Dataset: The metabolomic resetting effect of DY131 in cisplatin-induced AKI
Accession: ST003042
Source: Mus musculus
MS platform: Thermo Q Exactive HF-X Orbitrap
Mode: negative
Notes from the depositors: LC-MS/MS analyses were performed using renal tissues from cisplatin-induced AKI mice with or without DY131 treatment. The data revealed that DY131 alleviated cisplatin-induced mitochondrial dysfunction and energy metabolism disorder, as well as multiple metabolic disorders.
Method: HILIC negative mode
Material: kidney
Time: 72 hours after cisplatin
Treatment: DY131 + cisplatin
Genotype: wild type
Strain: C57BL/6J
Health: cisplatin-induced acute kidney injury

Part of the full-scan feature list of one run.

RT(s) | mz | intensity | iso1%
198 | 326.110 | 2.5e5 | -
198 | 109.039 | 1.8e5 | -
198 | 114.018 | 1.6e5 | -
198 | 191.012 | 1.2e5 | -
198 | 157.122 | 1.2e5 | -
198 | 174.992 | 1.1e5 | -
198 | 685.529 | 9.7e4 | -
198 | 206.031 | 9.5e4 | -
198 | 528.274 | 8.0e4 | -
198 | 86.023 | 8.0e4 | -
198 | 469.100 | 3.9e4 | -
199 | 251.078 | 2.0e5 | -
199 | 177.039 | 1.8e5 | -
199 | 798.575 | 1.7e5 | 49
199 | 218.006 | 1.2e5 | -
199 | 342.094 | 1.1e5 | -
199 | 179.037 | 1.1e5 | -
199 | 764.555 | 9.2e4 | -
199 | 75.007 | 8.5e4 | -
200 | 687.543 | 2.0e5 | -
200 | 131.034 | 1.9e5 | -
200 | 102.018 | 1.5e5 | -
200 | 246.080 | 1.2e5 | -
200 | 155.982 | 1.1e5 | -
200 | 365.121 | 8.0e4 | -
200 | 295.024 | 7.3e4 | -
200 | 78.958 | 6.6e4 | -
200 | 194.012 | 6.6e4 | -
200 | 203.022 | 5.7e4 | -
201 | 276.072 | 2.4e5 | -
201 | 180.027 | 2.1e5 | -
201 | 219.038 | 2.0e5 | -
201 | 197.056 | 1.9e5 | -
201 | 159.029 | 1.5e5 | -
201 | 303.232 | 1.0e5 | -
201 | 97.757 | 7.3e4 | -
201 | 289.067 | 7.3e4 | -
201 | 290.051 | 6.7e4 | -
201 | 163.983 | 5.8e4 | -
201 | 291.083 | 5.3e4 | -
201 | 328.184 | 3.8e4 | -
201 | 82.953 | 3.7e4 | -
201 | 281.248 | 1.8e5 | -
201 | 240.124 | 1.6e5 | -
201 | 392.195 | 6.1e4 | -
202 | 845.630 | 1.2e5 | -
204 | 88.003 | 9.7e4 | -
204 | 148.039 | 9.2e4 | -
204 | 143.107 | 8.2e4 | -
204 | 462.175 | 6.0e4 | -
204 | 166.993 | 5.3e4 | -
205 | 84.008 | 9.3e4 | -
205 | 80.964 | 5.4e4 | -
205 | 970.716 | 5.3e4 | -
206 | 200.092 | 2.2e5 | -
206 | 254.015 | 1.1e5 | -
206 | 239.039 | 9.2e4 | -
206 | 164.996 | 6.1e4 | -
206 | 93.008 | 5.9e4 | -
206 | 167.118 | 4.7e4 | -
207 | 164.057 | 1.6e5 | -
207 | 151.060 | 1.3e5 | -
207 | 124.006 | 9.5e4 | -
207 | 185.042 | 5.5e4 | -
208 | 805.605 | 1.4e5 | 57
208 | 85.028 | 1.3e5 | -
208 | 147.029 | 1.1e5 | -
209 | 894.631 | 2.5e5 | -
209 | 374.175 | 1.6e5 | -
209 | 735.522 | 1.6e5 | 75
209 | 74.023 | 1.5e5 | -
209 | 798.575 | 1.2e5 | -
210 | 685.529 | 2.5e5 | 39
210 | 803.590 | 1.4e5 | -
210 | 109.051 | 2.4e5 | -
210 | 112.050 | 2.3e5 | -
210 | 197.092 | 1.5e5 | -
210 | 159.029 | 9.9e4 | -
210 | 237.061 | 5.1e4 | -
210 | 234.975 | 3.6e4 | -
211 | 181.050 | 2.1e5 | -
211 | 918.613 | 1.5e5 | -
211 | 256.013 | 9.3e4 | -
211 | 124.039 | 7.2e4 | -
212 | 552.308 | 1.7e5 | -
212 | 564.366 | 8.3e4 | -
213 | 528.309 | 1.8e5 | -
213 | 283.987 | 1.6e5 | -
213 | 146.024 | 6.1e4 | -
213 | 461.248 | 6.0e4 | -
213 | 96.959 | 5.7e4 | -
213 | 462.757 | 3.9e4 | -
213 | 259.013 | 2.8e4 | -
214 | 199.037 | 1.5e5 | -
214 | 262.093 | 9.2e4 | -
214 | 114.018 | 9.1e4 | -
214 | 160.039 | 4.2e4 | -
215 | 843.539 | 2.5e5 | -
215 | 581.364 | 1.4e5 | -
215 | 506.325 | 1.2e5 | -
215 | 854.496 | 8.4e4 | -
215 | 253.217 | 4.3e4 | -
215 | 138.952 | 3.6e4 | -
215 | 156.000 | 3.4e4 | -
215 | 78.958 | 2.0e4 | -
216 | 130.086 | 1.6e5 | -
216 | 309.170 | 9.7e4 | -
216 | 273.007 | 6.7e4 | -
217 | 188.092 | 1.8e5 | -
217 | 855.502 | 1.6e5 | -
217 | 157.122 | 1.2e5 | -
217 | 469.100 | 7.6e4 | -
217 | 206.154 | 6.1e4 | -
218 | 832.512 | 2.5e5 | -
218 | 830.499 | 1.4e5 | -
218 | 360.160 | 6.9e4 | -
218 | 296.100 | 5.1e4 | -
219 | 152.034 | 1.1e5 | -
219 | 74.024 | 7.5e4 | -
219 | 303.232 | 7.3e4 | -
219 | 143.107 | 6.6e4 | -
219 | 127.014 | 6.2e4 | -
219 | 225.168 | 4.6e4 | -
219 | 298.070 | 4.3e4 | -
220 | 781.504 | 2.2e5 | -
220 | 602.346 | 2.1e5 | -
220 | 129.996 | 1.2e5 | -
220 | 229.155 | 6.6e4 | -
220 | 283.264 | 1.9e5 | -
220 | 621.387 | 1.7e5 | -
220 | 142.050 | 1.0e5 | -
220 | 293.175 | 6.2e4 | -
221 | 476.278 | 1.7e5 | -
221 | 780.483 | 1.1e5 | -
221 | 197.056 | 1.0e5 | -
221 | 242.139 | 1.0e5 | -
221 | 244.082 | 8.6e4 | -
221 | 325.089 | 7.4e4 | -
221 | 280.236 | 4.7e4 | -
221 | 233.079 | 4.5e4 | -
222 | 179.037 | 5.2e4 | -
222 | 185.081 | 3.7e4 | -
222 | 250.144 | 3.4e4 | -
222 | 326.196 | 3.0e4 | -
224 | 530.301 | 2.1e5 | -
224 | 758.497 | 1.8e5 | -
224 | 760.512 | 1.3e5 | -
224 | 596.357 | 1.1e5 | -
224 | 409.235 | 9.7e4 | -
225 | 102.026 | 1.6e5 | -
225 | 171.102 | 1.1e5 | -
225 | 130.086 | 8.5e4 | -
225 | 196.001 | 6.0e4 | -
225 | 173.008 | 4.8e4 | -
225 | 137.023 | 4.6e4 | -
225 | 227.201 | 4.5e4 | -
225 | 295.227 | 4.5e4 | -
226 | 182.012 | 8.5e4 | -
226 | 183.076 | 5.4e4 | -
226 | 261.073 | 3.1e4 | -
227 | 579.377 | 4.8e4 | -
227 | 203.022 | 4.0e4 | -
227 | 93.008 | 3.1e4 | -
228 | 84.044 | 1.4e5 | -
228 | 110.035 | 1.2e5 | -
228 | 234.975 | 2.6e4 | -
228 | 328.185 | 1.9e4 | -
229 | 202.108 | 1.2e5 | -
229 | 83.024 | 1.9e4 | -
230 | 254.015 | 7.5e4 | -
230 | 132.867 | 4.8e4 | -
230 | 134.893 | 4.5e4 | -
230 | 259.013 | 2.2e4 | -
231 | 156.990 | 1.3e5 | -
231 | 146.965 | 1.1e5 | -
231 | 197.042 | 7.3e4 | -
231 | 221.066 | 3.5e4 | -
231 | 105.018 | 3.3e4 | -
231 | 138.952 | 3.0e4 | -
231 | 172.957 | 3.0e4 | -
232 | 202.026 | 3.0e4 | -
233 | 218.006 | 6.9e4 | -
233 | 241.072 | 2.9e4 | -
234 | 313.119 | 9.7e4 | -
234 | 143.107 | 5.8e4 | -
235 | 74.023 | 7.4e4 | -
236 | 593.026 | 2.5e5 | -
236 | 115.039 | 1.9e5 | -
236 | 159.029 | 9.5e4 | -
236 | 96.959 | 7.7e4 | -
237 | 117.055 | 1.9e5 | -
237 | 349.077 | 1.4e5 | -
237 | 149.968 | 1.2e5 | -
237 | 114.001 | 1.1e5 | -
238 | 214.021 | 2.0e5 | -
238 | 163.024 | 1.9e5 | -
238 | 105.978 | 1.8e5 | -
238 | 169.061 | 1.6e5 | -
238 | 138.018 | 1.5e5 | -
238 | 573.109 | 1.3e5 | -
238 | 177.979 | 1.2e5 | -
238 | 126.030 | 1.0e5 | -
238 | 199.072 | 9.6e4 | -
238 | 122.023 | 9.2e4 | -
238 | 200.092 | 8.0e4 | -
238 | 103.980 | 7.0e4 | -
239 | 92.024 | 1.6e5 | -
239 | 425.061 | 9.0e4 | -
239 | 116.070 | 6.9e4 | -
241 | 247.013 | 1.7e5 | -
241 | 230.996 | 1.2e5 | -
241 | 379.087 | 1.1e5 | -
243 | 171.026 | 8.6e4 | -
245 | 210.016 | 5.4e4 | -
246 | 114.018 | 7.4e4 | -
246 | 166.050 | 5.2e4 | -
247 | 131.070 | 1.5e5 | -
247 | 157.122 | 9.7e4 | -
247 | 148.039 | 8.0e4 | -
247 | 226.996 | 6.0e4 | -
248 | 145.049 | 1.4e5 | -
248 | 261.028 | 1.1e5 | -
248 | 193.071 | 8.8e4 | -
248 | 197.042 | 4.3e4 | -
248 | 308.098 | 3.1e4 | -
249 | 269.067 | 9.2e4 | -
249 | 165.055 | 2.6e4 | -
249 | 160.039 | 2.5e4 | -
250 | 99.007 | 1.4e5 | -
250 | 159.029 | 3.3e4 | -
250 | 293.176 | 2.6e4 | -
252 | 133.015 | 1.2e5 | -
252 | 109.051 | 6.6e4 | -
252 | 228.992 | 2.0e4 | -
253 | 216.123 | 2.1e5 | -
253 | 302.055 | 1.2e5 | -
253 | 95.024 | 8.5e4 | -
253 | 451.089 | 6.3e4 | -
253 | 308.077 | 3.7e4 | -
253 | 211.081 | 3.2e4 | -
253 | 325.089 | 3.0e4 | -
253 | 173.008 | 2.4e4 | -
253 | 193.994 | 1.9e4 | -
254 | 469.100 | 5.6e4 | -
254 | 73.028 | 5.4e4 | -
254 | 236.004 | 2.5e4 | -
255 | 214.107 | 1.6e5 | -
255 | 134.893 | 4.6e4 | -
255 | 204.052 | 3.5e4 | -
255 | 207.050 | 1.7e4 | -
256 | 146.965 | 2.3e5 | -
256 | 261.007 | 1.8e5 | -
256 | 254.015 | 1.0e5 | -
256 | 290.001 | 5.1e4 | -
256 | 172.097 | 1.6e4 | -
257 | 230.996 | 2.5e5 | -
257 | 130.086 | 6.1e4 | -
257 | 202.025 | 3.3e4 | -
257 | 284.267 | 2.3e4 | -
257 | 297.153 | 2.0e4 | -
257 | 363.000 | 1.8e4 | -
258 | 176.987 | 4.3e4 | -
258 | 224.051 | 2.1e4 | -
259 | 158.045 | 1.2e5 | -
259 | 194.045 | 5.0e4 | -
259 | 180.066 | 1.5e4 | -
260 | 568.268 | 6.6e4 | -
260 | 199.071 | 5.0e4 | -
260 | 220.064 | 4.4e4 | -
260 | 149.968 | 3.6e4 | -
261 | 86.024 | 8.0e4 | -
261 | 330.167 | 3.0e4 | -
261 | 457.236 | 1.6e4 | -
262 | 242.078 | 1.9e5 | -
262 | 218.006 | 6.5e4 | -
262 | 143.070 | 5.2e4 | -
262 | 156.048 | 4.9e4 | -
262 | 185.056 | 4.7e4 | -
262 | 168.102 | 2.0e4 | -
262 | 149.045 | 1.5e4 | -
263 | 174.076 | 1.1e5 | -
263 | 109.039 | 7.9e4 | -
263 | 260.150 | 4.5e4 | -
263 | 235.072 | 5.7e4 | -
263 | 225.149 | 5.6e4 | -
263 | 82.953 | 2.6e4 | -
264 | 153.029 | 1.4e5 | -
264 | 177.033 | 1.3e5 | -
264 | 102.026 | 1.2e5 | -
264 | 319.139 | 9.1e4 | -
264 | 218.041 | 6.9e4 | -
264 | 306.057 | 5.0e4 | -
264 | 200.092 | 4.3e4 | -
264 | 139.050 | 1.8e4 | -
265 | 230.102 | 1.7e5 | 12
265 | 119.975 | 1.2e5 | -
265 | 152.034 | 8.4e4 | -
265 | 131.034 | 5.8e4 | -
265 | 520.268 | 4.7e4 | -
265 | 191.978 | 3.6e4 | -
265 | 92.024 | 3.4e4 | -
265 | 264.073 | 3.0e4 | -
265 | 173.081 | 2.9e4 | -
265 | 210.016 | 2.0e4 | -
266 | 96.959 | 1.5e5 | -
266 | 110.035 | 1.0e5 | -
266 | 179.037 | 5.1e4 | -
266 | 148.905 | 1.5e4 | -
267 | 94.979 | 7.8e4 | -
267 | 227.139 | 3.6e4 | -
267 | 103.980 | 3.5e4 | -
268 | 595.288 | 2.4e5 | 29
268 | 116.933 | 2.2e5 | -
268 | 202.107 | 1.7e5 | -
268 | 307.103 | 8.2e4 | -
268 | 437.266 | 4.7e4 | -
268 | 172.957 | 3.3e4 | -
268 | 282.251 | 2.9e4 | -
268 | 193.994 | 2.0e4 | -
268 | 235.181 | 1.6e4 | -
269 | 522.284 | 1.0e5 | -
269 | 126.018 | 7.8e4 | -
269 | 238.021 | 2.5e4 | -
270 | 144.029 | 1.0e5 | -
270 | 143.107 | 4.6e4 | -
270 | 311.169 | 3.3e4 | -
270 | 82.029 | 2.0e4 | -
271 | 88.039 | 1.9e5 | -
271 | 206.048 | 1.4e5 | -
271 | 140.034 | 1.1e5 | -
271 | 643.287 | 7.4e4 | -
271 | 158.081 | 2.7e4 | -
271 | 383.075 | 1.5e4 | -
272 | 619.288 | 2.2e5 | -
272 | 260.077 | 2.1e5 | -
272 | 496.268 | 2.0e5 | 23
272 | 170.045 | 4.8e4 | -
272 | 308.077 | 3.7e4 | -
272 | 402.070 | 3.1e4 | -
272 | 156.066 | 3.0e4 | -
272 | 250.144 | 2.5e4 | -
272 | 241.217 | 2.1e4 | -
272 | 136.862 | 1.8e4 | -
273 | 160.910 | 2.8e4 | -
273 | 409.235 | 2.5e4 | -
273 | 154.050 | 1.6e4 | -
274 | 86.006 | 8.3e4 | -
274 | 482.288 | 3.4e4 | -
274 | 184.060 | 1.8e4 | -
275 | 149.944 | 2.5e4 | -
275 | 374.991 | 2.4e4 | -
275 | 220.082 | 2.2e4 | -
275 | 169.086 | 1.7e4 | -
276 | 283.077 | 2.3e5 | 10
276 | 109.051 | 7.7e4 | -
276 | 134.864 | 3.1e4 | -
276 | 219.977 | 2.0e4 | -
277 | 571.287 | 1.7e5 | -
277 | 256.058 | 1.2e5 | -
277 | 108.044 | 1.5e4 | -
278 | 218.006 | 8.6e4 | -
278 | 183.015 | 6.3e4 | -
278 | 236.078 | 2.3e4 | -
278 | 87.019 | 2.3e5 | -
278 | 222.098 | 8.0e4 | -
278 | 285.094 | 5.3e4 | -
278 | 132.867 | 5.1e4 | -
278 | 220.995 | 3.5e4 | -
278 | 215.032 | 3.1e4 | -
278 | 282.252 | 3.0e4 | -
278 | 235.181 | 1.5e4 | -
278 | 359.014 | 1.1e4 | -
279 | 112.987 | 1.1e5 | -
279 | 242.051 | 2.8e4 | -
279 | 239.077 | 2.2e4 | -
279 | 299.005 | 2.0e4 | -
279 | 148.905 | 1.6e4 | -
280 | 621.332 | 3.2e4 | -
280 | 643.317 | 2.1e4 | -
281 | 118.040 | 3.0e4 | -
281 | 293.175 | 2.1e4 | -
282 | 203.022 | 5.3e4 | -
282 | 150.055 | 3.6e4 | -
283 | 160.060 | 1.2e5 | -
283 | 322.060 | 8.3e4 | -
283 | 246.074 | 4.1e4 | -
283 | 92.024 | 2.8e4 | -
283 | 296.089 | 1.8e4 | -
284 | 324.093 | 4.9e4 | -
284 | 237.973 | 3.9e4 | -
284 | 125.034 | 3.6e4 | -
285 | 328.981 | 1.8e5 | -
285 | 138.019 | 1.0e5 | -
285 | 256.236 | 7.5e4 | -
285 | 183.015 | 6.0e4 | -
285 | 146.023 | 4.9e4 | -
285 | 227.201 | 3.7e4 | -
285 | 284.267 | 2.6e4 | -
285 | 80.964 | 2.6e4 | -
285 | 270.007 | 2.0e4 | -
